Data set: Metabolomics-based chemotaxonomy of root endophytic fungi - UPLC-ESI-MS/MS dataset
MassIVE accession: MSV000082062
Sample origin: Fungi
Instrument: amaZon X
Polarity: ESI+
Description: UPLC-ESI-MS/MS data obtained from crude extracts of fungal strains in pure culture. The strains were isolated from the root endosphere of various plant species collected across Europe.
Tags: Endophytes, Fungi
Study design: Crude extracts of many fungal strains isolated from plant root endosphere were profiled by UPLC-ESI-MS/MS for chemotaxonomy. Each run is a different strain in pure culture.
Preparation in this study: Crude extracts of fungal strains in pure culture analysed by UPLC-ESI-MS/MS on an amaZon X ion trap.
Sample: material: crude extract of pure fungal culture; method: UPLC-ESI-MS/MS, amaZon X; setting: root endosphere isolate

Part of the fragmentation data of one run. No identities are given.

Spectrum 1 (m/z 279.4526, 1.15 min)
[(109.013, 11), (121.145, 25), (135.153, 21), (149.103, 35), (159.096, 13), (163.050, 22), (167.056, 18), (169.047, 13), (172.969, 20), (177.009, 22), (181.085, 30), (191.073, 18), (193.059, 11), (205.015, 13), (207.081, 19), (208.085, 96), (209.035, 21), (219.018, 100), (219.988, 35), (220.143, 11), (222.054, 17), (223.055, 10), (238.784, 22), (243.194, 23), (245.078, 15), (260.040, 26), (261.137, 22), (263.992, 11)]

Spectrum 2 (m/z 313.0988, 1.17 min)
[(109.106, 55), (123.152, 66), (147.018, 26), (168.053, 20), (177.161, 20), (187.158, 40), (219.116, 92), (220.972, 32), (238.197, 19), (238.791, 48), (239.230, 44), (243.741, 25), (245.243, 42), (249.038, 21), (255.069, 25), (257.229, 78), (265.121, 27), (266.224, 26), (268.969, 39), (275.034, 24), (277.989, 29), (281.147, 23), (290.820, 29), (293.142, 52), (294.162, 57), (295.126, 100), (302.178, 20), (304.157, 24)]

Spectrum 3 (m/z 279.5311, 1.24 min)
[(135.022, 15), (137.081, 14), (149.097, 23), (153.049, 11), (156.991, 8), (159.102, 10), (161.147, 10), (163.120, 15), (167.048, 14), (173.128, 14), (176.192, 8), (177.117, 10), (191.076, 11), (207.118, 11), (208.090, 100), (208.862, 8), (209.118, 25), (219.019, 73), (219.959, 30), (223.186, 9), (234.013, 10), (237.214, 9), (238.064, 8), (247.174, 8), (251.136, 15), (261.165, 11), (262.142, 11), (269.084, 8)]

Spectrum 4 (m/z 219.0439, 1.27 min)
[(111.022, 71), (121.069, 56), (132.911, 39), (143.107, 36), (156.084, 35), (158.975, 36), (171.051, 100), (172.926, 82), (176.853, 55), (177.143, 54), (178.055, 54), (193.954, 68), (199.062, 42), (199.955, 44), (201.082, 62)]

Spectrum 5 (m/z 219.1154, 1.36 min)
[(114.946, 35), (122.081, 34), (132.967, 66), (140.978, 53), (142.928, 40), (163.139, 39), (164.823, 34), (170.826, 76), (191.013, 37), (201.016, 100), (202.889, 54), (208.870, 37), (209.129, 35), (210.806, 35)]

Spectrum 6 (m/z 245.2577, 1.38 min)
[(104.084, 16), (120.041, 47), (129.134, 39), (133.149, 20), (134.928, 10), (144.044, 19), (147.180, 17), (172.985, 23), (174.053, 16), (175.084, 12), (183.022, 11), (197.138, 18), (197.960, 22), (199.005, 23), (201.043, 12), (203.868, 11), (217.037, 100), (220.209, 13), (221.903, 15), (225.060, 23), (225.830, 36), (226.232, 19), (227.077, 62), (228.141, 12), (239.747, 11), (242.890, 25)]

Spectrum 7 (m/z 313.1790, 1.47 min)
[(103.084, 10), (133.062, 11), (149.051, 11), (161.022, 13), (189.100, 17), (212.017, 12), (214.115, 10), (218.994, 100), (231.098, 10), (235.906, 15), (237.154, 12), (239.187, 27), (240.967, 15), (253.150, 18), (255.212, 19), (257.012, 21), (266.326, 20), (271.805, 12), (276.232, 12), (293.102, 44), (294.964, 12), (296.168, 22), (297.157, 15), (303.157, 12), (309.710, 12), (310.865, 10)]

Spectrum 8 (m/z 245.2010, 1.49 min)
[(105.046, 21), (120.109, 63), (129.128, 16), (137.022, 21), (161.131, 25), (173.092, 25), (175.132, 15), (177.022, 17), (183.090, 30), (184.049, 30), (187.803, 17), (197.095, 12), (199.141, 14), (202.181, 14), (203.147, 18), (206.866, 16), (209.027, 14), (215.072, 33), (217.077, 100), (220.006, 12), (221.869, 66), (223.022, 25), (224.999, 12), (225.778, 13), (226.086, 29), (227.093, 62), (236.273, 19), (238.991, 15)]

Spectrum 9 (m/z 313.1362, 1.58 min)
[(109.122, 75), (123.109, 28), (133.081, 26), (152.201, 25), (163.061, 23), (185.110, 32), (212.027, 26), (213.147, 25), (218.996, 100), (220.024, 24), (221.038, 24), (237.158, 48), (238.037, 36), (239.163, 31), (253.016, 33), (255.173, 38), (266.127, 34), (275.148, 50), (276.021, 22), (276.957, 28), (284.197, 23), (290.358, 24), (290.827, 32), (293.149, 74), (293.762, 52), (294.143, 75), (294.940, 57), (310.768, 22)]

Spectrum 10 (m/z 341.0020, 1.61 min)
[(119.115, 52), (130.078, 36), (141.058, 35), (195.015, 41), (207.053, 35), (226.931, 57), (245.059, 57), (245.970, 44), (265.271, 43), (271.920, 61), (275.956, 64), (282.189, 49), (293.105, 39), (303.330, 58), (305.006, 55), (310.961, 39), (311.138, 54), (312.137, 92), (313.094, 38), (313.864, 54), (320.828, 40), (321.109, 100), (322.247, 85), (322.681, 31), (323.221, 94), (324.078, 40), (325.785, 40), (335.366, 33)]

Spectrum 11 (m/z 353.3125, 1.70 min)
[(215.010, 7), (215.855, 3), (219.030, 10), (238.022, 2), (239.075, 3), (241.159, 2), (255.074, 3), (271.991, 2), (285.025, 3), (305.709, 2), (307.109, 100), (308.019, 11), (321.144, 4), (325.116, 4), (326.198, 2), (329.659, 4), (333.210, 2), (333.837, 4), (334.087, 8), (334.249, 3), (334.944, 9), (336.132, 3), (337.154, 4), (346.178, 3), (348.334, 2), (349.709, 2)]

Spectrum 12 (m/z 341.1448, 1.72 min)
[(109.141, 49), (129.131, 31), (135.093, 40), (136.932, 31), (215.115, 30), (227.178, 25), (228.224, 31), (247.094, 37), (248.096, 59), (255.908, 30), (265.168, 40), (285.213, 41), (295.678, 24), (304.289, 29), (311.912, 54), (312.056, 30), (313.902, 26), (314.949, 27), (318.735, 25), (321.197, 41), (322.039, 33), (322.229, 39), (323.012, 100), (323.272, 73), (325.804, 35), (329.650, 29), (334.410, 42), (338.741, 39)]

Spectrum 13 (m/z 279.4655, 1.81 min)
[(107.086, 24), (109.122, 23), (121.071, 25), (135.117, 23), (149.052, 46), (165.106, 27), (167.036, 20), (173.104, 17), (177.082, 72), (178.170, 16), (181.056, 15), (186.908, 15), (191.134, 40), (201.105, 35), (205.051, 17), (208.104, 100), (209.073, 49), (219.034, 100), (219.964, 39), (221.045, 17), (233.124, 15), (234.062, 26), (237.120, 24), (243.075, 22), (255.272, 14), (255.828, 21), (261.087, 32), (262.038, 25)]

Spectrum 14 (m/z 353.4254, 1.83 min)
[(115.043, 2), (214.987, 6), (216.020, 5), (219.046, 12), (238.155, 3), (268.744, 3), (270.866, 2), (283.991, 3), (285.131, 3), (306.178, 2), (307.119, 100), (308.149, 19), (309.366, 3), (324.731, 4), (326.205, 3), (326.398, 3), (328.964, 2), (331.957, 4), (334.095, 19), (335.117, 6), (336.189, 2), (337.055, 3), (338.350, 3), (339.911, 3)]

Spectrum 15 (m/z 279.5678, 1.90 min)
[(123.032, 10), (131.039, 10), (136.090, 13), (149.028, 47), (159.086, 11), (163.166, 18), (165.114, 14), (167.035, 36), (169.986, 11), (173.069, 20), (177.124, 36), (180.975, 17), (181.165, 12), (191.044, 21), (204.991, 11), (208.085, 100), (209.063, 21), (219.047, 97), (219.990, 58), (233.114, 11), (233.929, 11), (238.277, 15), (238.925, 11), (243.251, 17), (251.036, 11), (261.142, 27), (262.018, 14), (277.117, 16)]

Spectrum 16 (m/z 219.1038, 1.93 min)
[(139.058, 26), (170.838, 89), (173.021, 34), (176.949, 46), (189.053, 29), (193.967, 100), (198.180, 37)]

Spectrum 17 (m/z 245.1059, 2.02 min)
[(120.065, 100), (144.016, 68), (166.870, 24), (167.990, 29), (171.147, 38), (173.118, 26), (186.191, 35), (189.162, 49), (197.048, 45), (199.136, 63), (207.000, 57), (209.182, 32), (215.013, 36), (217.088, 86), (219.922, 45), (222.990, 23), (224.975, 32), (226.103, 51), (227.078, 90), (228.088, 52), (231.931, 27)]

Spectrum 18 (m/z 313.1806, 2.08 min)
[(123.159, 64), (133.056, 35), (135.109, 23), (139.084, 28), (145.099, 36), (147.133, 23), (165.208, 47), (169.024, 22), (172.084, 24), (185.054, 25), (205.107, 22), (218.992, 100), (221.276, 27), (229.054, 28), (236.048, 31), (237.222, 55), (241.088, 29), (257.182, 79), (267.188, 51), (275.780, 27), (292.903, 24), (293.159, 68), (294.269, 38), (294.834, 24), (295.057, 48), (297.871, 35), (304.928, 38), (307.233, 43)]

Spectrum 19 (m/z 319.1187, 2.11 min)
[(123.149, 6), (187.015, 5), (211.132, 16), (215.083, 5), (217.111, 16), (218.972, 57), (219.074, 10), (230.939, 15), (237.165, 10), (239.142, 7), (241.045, 12), (246.869, 7), (248.959, 9), (255.174, 7), (263.022, 6), (265.149, 11), (266.041, 9), (272.865, 8), (274.189, 9), (281.147, 5), (283.092, 60), (283.223, 16), (298.946, 11), (299.273, 38), (300.025, 18), (301.083, 100), (301.997, 11), (317.243, 6)]

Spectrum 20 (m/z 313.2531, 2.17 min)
[(103.092, 34), (107.085, 36), (109.093, 70), (111.078, 79), (123.122, 98), (124.992, 46), (131.032, 40), (133.068, 58), (157.033, 50), (169.147, 37), (219.113, 70), (219.994, 61), (220.185, 47), (229.078, 34), (246.210, 32), (255.978, 33), (257.233, 98), (258.288, 31), (267.084, 34), (269.053, 44), (269.748, 40), (277.056, 87), (289.753, 54), (293.158, 60), (294.094, 100), (295.242, 47), (296.002, 46), (298.868, 31)]

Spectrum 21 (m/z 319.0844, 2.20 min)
[(181.021, 14), (187.037, 11), (219.021, 100), (220.008, 23), (228.817, 15), (231.017, 38), (232.045, 9), (233.108, 14), (238.907, 23), (246.936, 10), (251.777, 10), (257.102, 25), (259.116, 11), (267.108, 17), (271.136, 14), (272.040, 15), (272.912, 36), (283.082, 63), (284.113, 31), (290.835, 9), (298.266, 21), (299.126, 66), (299.306, 19), (300.153, 63), (301.061, 96), (301.243, 22), (302.132, 35), (305.068, 10)]

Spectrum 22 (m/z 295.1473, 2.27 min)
[(133.053, 17), (160.147, 21), (161.196, 21), (163.209, 16), (175.070, 16), (189.131, 17), (193.070, 22), (197.022, 22), (200.035, 20), (202.209, 20), (209.181, 21), (218.907, 25), (243.246, 19), (245.184, 20), (248.022, 17), (248.988, 28), (254.926, 25), (258.023, 17), (266.110, 31), (267.079, 33), (270.842, 17), (271.785, 50), (272.848, 16), (275.112, 74), (275.874, 34), (276.121, 64), (277.120, 100), (280.953, 25)]

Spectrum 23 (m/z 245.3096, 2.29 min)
[(120.139, 100), (130.055, 15), (132.084, 13), (164.976, 18), (172.951, 13), (176.017, 28), (181.114, 18), (197.150, 24), (197.920, 14), (201.148, 14), (203.091, 15), (211.959, 13), (217.030, 41), (217.206, 17), (219.949, 15), (221.812, 26), (222.975, 18), (224.992, 24), (226.069, 21), (226.223, 12), (227.107, 38), (236.018, 14)]

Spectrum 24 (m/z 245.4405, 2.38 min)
[(102.041, 15), (120.066, 100), (131.022, 11), (135.084, 14), (144.097, 20), (151.087, 20), (157.026, 17), (163.165, 12), (173.054, 13), (175.106, 31), (181.991, 17), (186.152, 16), (187.120, 12), (197.120, 37), (208.867, 11), (215.921, 22), (217.087, 67), (221.897, 27), (225.086, 24), (226.130, 39), (227.053, 40), (234.991, 47), (235.893, 14)]

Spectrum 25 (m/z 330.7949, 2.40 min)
[(150.928, 4), (156.985, 4), (161.929, 4), (187.050, 6), (199.803, 4), (219.161, 12), (253.203, 4), (255.027, 4), (255.240, 5), (256.094, 8), (260.073, 4), (266.080, 5), (267.130, 7), (273.003, 4), (285.075, 5), (290.235, 6), (293.161, 6), (295.027, 10), (295.278, 4), (300.327, 5), (301.961, 5), (306.743, 6), (311.149, 13), (312.069, 22), (313.232, 100), (314.002, 5), (316.084, 5), (326.834, 4)]

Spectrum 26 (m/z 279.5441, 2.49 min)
[(121.091, 24), (131.129, 32), (135.055, 16), (137.045, 12), (145.109, 33), (149.027, 37), (169.052, 10), (174.165, 10), (176.997, 13), (180.971, 17), (191.090, 23), (201.174, 10), (205.118, 19), (206.116, 12), (207.114, 12), (208.050, 65), (208.165, 10), (209.106, 51), (219.047, 100), (220.005, 53), (232.923, 11), (234.010, 21), (237.971, 14), (243.035, 14), (251.922, 12), (260.956, 14), (262.058, 12), (263.945, 10)]

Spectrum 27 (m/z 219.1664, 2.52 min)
[(117.085, 42), (121.152, 56), (127.049, 31), (129.897, 29), (155.054, 30), (157.170, 39), (158.951, 48), (160.990, 43), (170.898, 62), (176.895, 100), (177.942, 33), (182.928, 31), (188.995, 74), (193.974, 29), (194.907, 33), (199.951, 36), (205.053, 37), (209.008, 27)]

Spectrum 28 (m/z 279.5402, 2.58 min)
[(107.115, 15), (109.073, 9), (121.089, 18), (135.153, 36), (136.113, 8), (145.116, 12), (149.039, 26), (159.111, 11), (167.070, 11), (173.128, 13), (177.050, 21), (181.050, 16), (187.061, 9), (190.006, 8), (191.052, 21), (202.928, 10), (205.001, 10), (208.143, 51), (209.048, 13), (219.017, 100), (220.017, 73), (233.022, 8), (233.994, 11), (255.765, 8), (259.995, 19), (261.078, 28), (263.043, 23), (263.990, 11)]

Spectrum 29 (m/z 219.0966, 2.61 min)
[(121.093, 43), (135.147, 56), (144.985, 51), (161.193, 43), (170.942, 99), (173.075, 100), (175.033, 62), (177.044, 99), (191.017, 67), (199.065, 87), (201.053, 39), (202.931, 45), (210.047, 42), (214.022, 67), (214.929, 39)]

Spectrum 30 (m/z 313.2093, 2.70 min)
[(123.059, 44), (141.069, 35), (169.018, 28), (183.077, 24), (191.009, 29), (195.960, 24), (208.964, 34), (219.015, 100), (220.040, 24), (237.145, 58), (239.131, 31), (254.026, 49), (257.151, 27), (267.131, 54), (275.146, 27), (275.994, 68), (276.327, 57), (283.052, 31), (285.051, 38), (293.129, 69), (293.765, 24), (294.190, 95), (295.080, 47), (295.959, 27), (296.681, 29), (297.163, 30), (297.709, 37), (306.934, 27)]
